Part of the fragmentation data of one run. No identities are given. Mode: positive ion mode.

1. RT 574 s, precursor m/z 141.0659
mz 81.0449, y 100; mz 123.0550, y 93; mz 95.0603, y 44; mz 141.0657, y 15; mz 68.0493, y 6; mz 70.0652, y 6; mz 72.0807, y 6; mz 97.0759, y 5; mz 54.0340, y 5; mz 98.0960, y 4

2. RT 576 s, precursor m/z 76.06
mz 58.0655, y 100; mz 59.0731, y 63

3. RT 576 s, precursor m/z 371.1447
mz 132.0437, y 100; mz 150.0551, y 17; mz 104.0491, y 14; mz 114.0335, y 3; mz 193.9037, y 3

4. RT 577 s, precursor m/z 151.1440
mz 76.0754, y 100; mz 58.0652, y 34; mz 59.0732, y 28

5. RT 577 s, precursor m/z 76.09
mz 58.0656, y 100; mz 59.0731, y 64

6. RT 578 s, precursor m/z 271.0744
mz 140.0164, y 100; mz 182.0270, y 39; mz 96.0445, y 35; mz 208.0418, y 18; mz 166.0327, y 12; mz 112.0219, y 9; mz 149.0057, y 5; mz 121.0106, y 4; mz 225.0693, y 3

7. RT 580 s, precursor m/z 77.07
mz 59.0689, y 100; mz 60.0767, y 66; mz 60.0701, y 9

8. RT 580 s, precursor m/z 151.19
mz 76.0754, y 100; mz 58.0652, y 29; mz 59.0731, y 25

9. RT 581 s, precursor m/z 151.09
mz 76.0754, y 100; mz 58.0655, y 30; mz 59.0731, y 26

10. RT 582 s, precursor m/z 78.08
mz 58.0653, y 100; mz 59.0732, y 61; mz 78.0794, y 26; mz 60.0719, y 15; mz 61.0798, y 12; mz 60.0658, y 6; mz 61.0733, y 4

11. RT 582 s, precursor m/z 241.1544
mz 241.1535, y 100; mz 58.0653, y 32; mz 84.0804, y 15; mz 70.0651, y 7; mz 196.0961, y 5; mz 128.1072, y 4; mz 144.1014, y 2; mz 98.0961, y 2; mz 224.0898, y 2; mz 168.1012, y 1

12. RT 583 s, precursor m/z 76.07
mz 58.0656, y 100; mz 59.0731, y 63

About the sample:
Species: Homo sapiens
MS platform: Q Exactive
Study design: Spot urine samples from patients in a resistant hypertension study were profiled by LC-MS/MS to validate screening for antihypertensive drugs and to annotate endogenous molecular families. The samples are observational with no intervention group; a pooled sample is also included.
This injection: extract: chloroform/methanol/water (1:3:1); clinical group: resistant hypertension patients; smoking: ExSmoker; method: pHILIC, Q Exactive, positive mode MS/MS; material: urine
Title: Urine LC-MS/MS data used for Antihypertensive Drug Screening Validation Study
